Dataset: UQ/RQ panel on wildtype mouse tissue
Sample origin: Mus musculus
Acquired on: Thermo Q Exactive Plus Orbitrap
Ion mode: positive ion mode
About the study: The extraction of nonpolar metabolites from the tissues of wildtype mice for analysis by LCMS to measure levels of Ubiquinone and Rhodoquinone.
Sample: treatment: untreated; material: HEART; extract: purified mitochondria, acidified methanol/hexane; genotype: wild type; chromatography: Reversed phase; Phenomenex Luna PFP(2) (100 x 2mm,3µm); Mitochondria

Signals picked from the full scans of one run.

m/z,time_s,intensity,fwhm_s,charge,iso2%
629.501,335,2.0e4,39,-,-
841.694,336,4.0e4,9,-,-
792.753,336,2.0e4,26,-,-
755.684,336,1.4e4,5,-,-
840.696,336,4.0e4,7,-,-
726.456,336,2.1e4,34,-,-
776.580,336,1.7e4,13,-,-
716.434,336,1.4e4,5,-,-
824.583,336,1.4e4,3,2,-
645.497,337,2.9e4,27,1,-
863.621,337,2.3e4,12,-,-
717.431,337,2.1e4,7,1,-
879.590,337,2.1e4,16,-,-
659.507,337,2.0e4,30,-,-
917.674,337,1.8e4,10,-,-
744.570,337,1.6e4,7,-,-
628.605,337,3.0e4,103,1,-
788.609,337,1.9e4,6,-,-
864.636,337,1.8e4,8,-,-
777.586,337,1.6e4,12,-,-
808.745,337,1.5e4,7,-,-
975.742,338,6.2e4,17,1,-
899.716,338,4.4e4,5,1,-
847.657,338,2.5e4,7,1,-
755.695,338,2.2e4,14,-,-
915.669,339,2.9e4,5,-,-
690.671,339,2.4e4,7,1,-
741.675,339,1.6e4,19,-,-
991.716,339,4.6e4,6,1,45
992.709,339,3.6e4,6,1,-
984.275,339,3.4e4,40,-,-
656.523,339,1.7e4,15,-,-
693.473,339,1.7e4,7,-,-
786.604,339,1.7e4,49,-,-
651.554,339,1.4e4,7,-,-
842.712,340,4.7e4,14,1,25
775.577,340,2.1e4,50,-,-
774.588,340,1.9e4,66,-,-
850.779,340,1.6e4,15,1,-
850.788,341,1.6e4,9,1,-
651.561,341,1.4e4,6,-,-
652.663,341,4.6e4,9,1,-
918.835,341,2.1e4,5,-,-
794.611,341,1.7e4,12,-,-
731.498,341,1.6e4,6,-,-
665.659,341,1.6e4,8,-,-
919.722,342,5.2e4,9,-,-
969.709,342,2.9e4,5,-,-
899.742,342,2.3e4,4,-,-
820.772,342,1.8e4,7,-,-
615.482,342,1.4e4,36,-,-
888.772,342,4.5e4,8,-,-
892.825,342,2.8e4,13,-,-
748.549,342,2.5e4,38,-,-
679.481,343,3.5e4,14,-,-
664.656,343,3.2e4,10,-,-
916.816,343,3.1e4,7,1,-
746.561,343,2.1e4,84,-,-
848.791,343,1.9e4,20,-,-
689.523,343,1.8e4,6,-,-
787.623,343,1.7e4,11,-,-
873.725,343,1.7e4,4,-,-
930.736,343,1.6e4,6,-,-
782.711,343,1.4e4,9,-,-
868.739,344,5.1e4,11,-,-
872.749,344,3.9e4,9,-,-
867.710,344,2.9e4,6,-,-
666.463,344,2.4e4,14,-,-
845.728,344,2.2e4,8,-,-
994.738,344,1.9e4,15,-,-
929.771,344,1.7e4,9,-,-
857.757,344,1.5e4,5,-,-
886.709,344,1.5e4,10,-,-
610.613,344,6.1e4,8,1,-
909.684,344,2.6e4,10,-,-
762.560,344,1.9e4,20,-,-
854.744,344,1.8e4,9,-,-
631.629,344,1.8e4,30,-,-
854.587,344,1.7e4,14,-,-
976.762,344,1.6e4,3,-,-
819.596,344,1.6e4,24,-,-
832.623,344,1.6e4,9,-,-
623.384,345,3.5e4,5,1,-
980.736,345,2.9e4,4,1,-
720.729,345,2.9e4,18,-,-
695.442,345,2.8e4,6,1,-
977.755,345,2.4e4,5,1,-
900.738,345,1.9e4,7,-,-
818.472,345,1.7e4,21,-,-
885.718,345,1.5e4,6,-,-
891.796,345,1.5e4,6,-,-
679.466,345,4.4e4,2,-,-
985.698,345,1.9e4,5,-,-
750.727,345,1.9e4,7,-,-
705.511,345,1.7e4,31,-,-
797.524,345,1.6e4,6,-,-
834.758,345,1.5e4,13,-,-
675.665,346,4.5e4,7,1,21
638.648,346,2.9e4,36,-,-
808.738,346,1.6e4,12,-,-
751.524,346,1.6e4,6,-,-
861.499,347,1.9e4,36,-,-
901.744,347,1.5e4,9,-,-
864.783,347,2.7e4,24,-,-
700.546,347,2.4e4,6,1,-
699.553,347,2.2e4,4,-,-
780.560,347,1.6e4,25,-,-
998.817,348,3.9e4,8,1,-
856.740,349,2.9e4,11,1,-
834.588,349,1.9e4,9,-,-
601.464,349,1.8e4,25,-,-
610.613,349,5.6e4,9,-,-
793.600,349,3.2e4,40,-,-
677.484,349,1.6e4,7,-,-
706.511,349,1.5e4,18,-,-
820.774,349,1.5e4,7,-,-
717.555,349,1.4e4,74,-,-
621.630,350,4.4e4,13,1,-
915.673,350,4.1e4,9,-,-
899.716,350,3.8e4,8,1,-
642.505,350,2.9e4,6,-,-
753.514,350,2.8e4,98,-,-
922.289,350,1.8e4,4,1,89
840.571,350,1.6e4,10,-,-
937.721,350,1.5e4,20,-,-
777.579,350,1.5e4,16,-,-
827.727,350,1.5e4,14,-,-
928.772,350,2.1e4,7,-,-
853.757,350,1.6e4,7,-,-
866.784,350,1.5e4,10,-,-
978.752,351,2.3e4,7,-,-
661.500,351,2.0e4,12,2,-
891.813,351,1.7e4,9,-,-
644.609,351,1.4e4,14,-,-
888.795,351,1.4e4,4,-,-
892.832,352,1.9e4,18,-,-
792.594,352,4.0e4,46,-,-
688.523,352,3.9e4,287,-,-
853.741,352,2.0e4,7,-,-
601.515,352,1.9e4,4,-,-
806.584,352,1.6e4,8,-,-
724.516,352,1.5e4,27,-,-
865.775,352,1.4e4,8,-,-
732.557,353,3.2e4,36,-,-
687.387,353,2.9e4,5,-,-
977.749,353,2.8e4,12,-,-
983.675,353,2.8e4,6,-,-
834.603,353,2.2e4,4,-,-
993.725,353,2.1e4,15,-,-
886.701,353,1.8e4,18,1,-
733.546,353,1.7e4,24,-,-
617.470,353,1.5e4,13,-,-
643.605,353,1.5e4,6,-,-
869.727,354,4.6e4,28,-,-
796.529,354,3.3e4,84,-,-
713.448,354,2.8e4,4,1,-
879.598,354,2.1e4,7,-,-
673.523,354,2.0e4,39,-,-
751.521,354,1.8e4,7,-,-
916.830,354,1.8e4,3,-,-
619.438,354,1.7e4,14,-,-
686.212,354,1.6e4,6,-,-
707.483,354,1.4e4,25,-,-
909.691,354,1.4e4,10,-,-
666.467,355,2.2e4,38,-,-
643.614,355,1.8e4,6,-,-
985.667,355,1.7e4,6,-,-
889.664,355,1.7e4,4,-,-
939.746,355,1.7e4,10,-,-
775.446,355,1.4e4,84,-,-
645.498,355,1.8e4,6,-,-
678.679,356,2.3e4,10,-,-
880.773,356,1.4e4,30,-,-
890.793,357,3.6e4,21,-,-
707.712,357,1.4e4,5,-,-
861.680,357,2.9e4,5,-,-
665.585,357,2.9e4,10,1,-
862.666,357,2.4e4,7,-,-
661.508,357,2.2e4,6,1,-
916.813,357,2.2e4,8,-,-
726.450,357,1.9e4,12,-,-
764.557,357,1.5e4,17,-,-
878.823,357,1.4e4,6,-,-
959.680,358,4.2e4,6,1,57
849.688,358,3.3e4,7,-,-
873.774,358,2.8e4,7,1,-
611.187,358,1.9e4,43,-,-
962.695,358,1.5e4,7,-,-
866.664,358,2.2e4,7,-,-
865.650,359,3.2e4,9,-,-
819.726,359,2.0e4,4,-,-
885.702,359,1.8e4,25,-,-
839.638,359,1.5e4,9,-,-
925.812,360,3.5e4,6,1,-
818.725,360,3.2e4,5,1,-
907.653,360,2.3e4,17,-,-
850.686,360,2.0e4,4,-,-
847.762,360,1.5e4,6,-,-
686.545,360,2.6e4,92,-,-
645.506,360,1.9e4,18,-,-
762.567,360,1.7e4,19,-,-
854.587,360,1.6e4,25,-,-
820.754,360,1.5e4,12,-,-
677.478,360,1.5e4,28,-,-
790.758,361,1.5e4,28,-,-
933.677,361,2.7e4,9,1,-
867.688,361,2.2e4,12,-,-
792.732,361,2.1e4,9,1,-
749.543,361,1.9e4,28,-,-
649.443,361,1.9e4,9,-,-
689.528,361,1.9e4,34,-,-
797.672,361,1.8e4,6,-,-
656.526,361,1.7e4,18,-,-
771.625,361,1.6e4,9,-,-
736.714,361,1.5e4,10,1,-
780.153,362,5.6e4,6,-,-
781.155,362,4.8e4,6,1,32
625.400,362,4.5e4,123,-,-
669.425,362,3.8e4,71,-,-
643.367,362,3.4e4,18,-,-
687.386,362,2.8e4,5,-,-
998.817,362,2.6e4,4,-,-
776.580,362,2.4e4,23,-,-
655.381,362,2.2e4,70,-,-
894.700,362,2.2e4,7,-,-
814.640,362,2.1e4,36,-,-
858.662,362,2.0e4,6,-,-
818.467,362,1.9e4,12,-,-
863.613,362,1.8e4,10,-,-
619.423,362,1.8e4,2,-,-
787.624,362,1.7e4,13,-,-
913.729,362,1.7e4,22,-,-
622.435,362,1.7e4,22,-,-
804.604,362,1.4e4,57,-,-
635.464,363,3.6e4,281,-,-
900.780,363,2.0e4,12,-,-
834.595,363,1.9e4,12,-,-
873.763,363,1.8e4,9,-,-
743.427,363,1.8e4,6,-,-
758.577,363,1.5e4,36,-,-
947.755,363,1.7e4,5,-,-
848.787,363,1.7e4,6,-,-
642.505,364,3.0e4,30,-,-
760.454,364,2.0e4,6,-,-
642.512,365,3.3e4,17,-,-
972.790,365,2.9e4,6,-,-
879.593,365,2.3e4,15,-,-
617.469,365,1.7e4,40,-,-
903.713,365,1.6e4,9,-,-
911.716,365,1.4e4,9,-,-
789.603,365,1.4e4,6,-,-
610.627,366,5.7e4,14,-,-
951.829,366,3.1e4,8,-,-
713.444,366,3.0e4,30,-,-
649.430,366,2.2e4,12,-,-
605.414,366,2.2e4,54,-,-
791.560,366,1.9e4,26,-,-
661.500,366,1.7e4,4,-,-
880.614,366,1.6e4,11,-,-
619.434,366,1.5e4,4,-,-
908.789,366,1.5e4,4,-,-
976.832,366,2.8e4,6,1,-
929.737,367,2.3e4,9,-,-
872.756,367,1.7e4,5,-,-
626.395,367,1.6e4,53,-,-
995.722,367,1.5e4,6,-,-
720.732,368,2.5e4,13,-,-
726.454,368,2.1e4,15,-,-
890.819,368,1.7e4,4,-,-
725.684,368,1.9e4,17,-,-
727.463,368,1.8e4,32,-,-
902.706,369,2.9e4,6,-,-
788.622,369,2.3e4,10,-,-
793.607,369,2.4e4,12,-,-
884.776,370,2.3e4,5,-,-
731.494,370,1.9e4,19,-,-
673.531,370,1.8e4,7,-,-
721.497,370,1.5e4,23,-,-
902.694,371,3.1e4,6,-,-
731.503,371,1.9e4,10,-,-
885.668,373,4.9e4,6,1,-
771.637,373,4.6e4,10,1,-
902.680,374,3.2e4,3,-,-
656.531,374,1.7e4,7,-,-
626.583,374,1.6e4,3,-,-
680.611,374,2.0e4,28,-,-
811.700,374,1.5e4,6,-,-
714.589,375,2.7e4,9,1,-
727.583,375,2.1e4,6,-,-
728.588,375,1.7e4,10,-,-
819.600,375,1.7e4,8,-,-
848.634,375,1.6e4,34,-,-
732.723,375,1.4e4,9,1,-
995.742,376,3.3e4,7,-,-
687.553,376,1.5e4,12,-,-
966.724,376,1.5e4,4,-,-
601.466,377,1.9e4,18,-,-
684.567,377,1.7e4,9,-,-
977.845,377,1.6e4,8,1,-
876.663,377,1.5e4,12,-,-
985.693,377,2.8e4,6,1,-
748.551,377,2.7e4,28,-,-
742.620,377,1.9e4,17,-,-
721.503,377,1.5e4,9,-,-
979.768,378,3.1e4,7,1,-
751.524,378,1.9e4,18,-,-
761.586,378,1.6e4,6,-,-
788.611,379,2.5e4,90,1,-
996.760,379,2.0e4,6,-,-
913.748,379,1.5e4,3,-,-
609.597,379,1.6e4,9,-,-
901.722,380,5.6e4,6,1,-
613.554,381,2.3e4,5,-,-
692.619,381,2.1e4,33,1,-
793.595,381,2.3e4,25,-,-
626.578,382,3.1e4,22,1,-
726.463,382,1.5e4,7,-,-
811.563,382,1.4e4,33,-,-
690.526,382,1.8e4,46,-,-
693.467,382,1.6e4,42,-,-
961.695,383,5.3e4,7,1,58
665.593,383,2.2e4,12,-,-
739.700,384,3.6e4,10,1,-
762.774,384,2.8e4,7,1,-
601.518,384,2.6e4,6,-,-
717.712,384,2.3e4,9,1,-
633.643,384,2.3e4,8,-,-
835.576,384,2.2e4,41,-,-
858.659,384,1.9e4,16,-,-
655.381,384,1.9e4,49,-,-
861.497,384,1.7e4,8,-,-
643.516,384,1.6e4,49,-,-
734.742,384,5.3e4,9,1,-
642.494,384,2.5e4,7,-,-
776.579,384,2.3e4,67,1,-
661.505,384,2.2e4,17,-,-
744.581,384,1.9e4,150,-,-
762.561,384,1.7e4,32,-,-
775.578,384,1.6e4,23,-,-
854.577,384,1.6e4,9,-,-
818.611,384,1.4e4,48,-,-
868.689,385,4.6e4,9,1,-
737.552,385,4.5e4,108,-,-
927.835,385,3.1e4,7,-,-
677.469,385,1.8e4,5,-,-
689.521,385,1.7e4,4,-,-
761.587,385,1.5e4,4,-,-
935.688,385,4.7e4,10,1,-
871.723,385,2.1e4,6,-,-
706.510,385,1.7e4,4,-,-
600.607,385,1.5e4,20,-,-
952.833,385,1.5e4,4,-,-
707.486,385,1.4e4,19,-,-
880.777,385,1.4e4,7,-,-
938.700,385,1.4e4,5,-,-
879.759,386,4.9e4,5,-,-
609.608,386,2.1e4,12,-,-
673.525,386,1.7e4,11,-,-
791.548,386,1.6e4,6,-,-
804.778,386,1.6e4,12,1,-
947.731,387,1.9e4,12,-,-
855.746,387,1.8e4,4,-,-
792.590,387,2.7e4,37,-,-
702.521,387,2.3e4,10,-,-
911.703,387,1.8e4,9,-,-
733.557,387,1.7e4,9,-,-
825.695,388,4.5e4,7,1,-
909.668,388,2.6e4,9,1,-
662.609,388,1.9e4,40,-,-
731.499,388,1.7e4,4,-,-
820.739,389,6.3e4,7,1,-
694.633,389,5.5e4,37,-,-
636.589,389,5.1e4,22,-,-
841.663,389,3.7e4,7,1,-
655.611,389,3.2e4,30,-,-
649.433,389,2.0e4,39,-,-
726.455,389,1.9e4,28,-,-
815.640,389,1.8e4,4,-,-
666.461,389,1.8e4,34,-,-
907.652,389,1.6e4,4,-,-
876.814,389,1.5e4,20,-,-
624.598,389,3.3e4,42,-,-
923.768,389,2.4e4,10,-,-
870.711,389,1.8e4,13,-,-
917.707,389,1.7e4,10,-,-
883.654,389,1.6e4,7,-,-
795.731,389,1.4e4,7,-,-
879.610,390,3.4e4,3,1,-
794.741,390,2.0e4,6,-,-
767.530,390,2.0e4,114,-,-
884.675,390,1.7e4,9,-,-
654.608,390,5.3e4,37,-,-
637.595,390,2.7e4,23,-,-
642.606,390,2.7e4,24,-,-
732.558,390,2.6e4,30,-,-
677.482,390,1.8e4,10,-,-
608.604,391,3.3e4,17,-,-
841.670,391,2.2e4,10,-,-
791.562,391,1.5e4,6,-,-
670.627,392,5.4e4,34,-,-
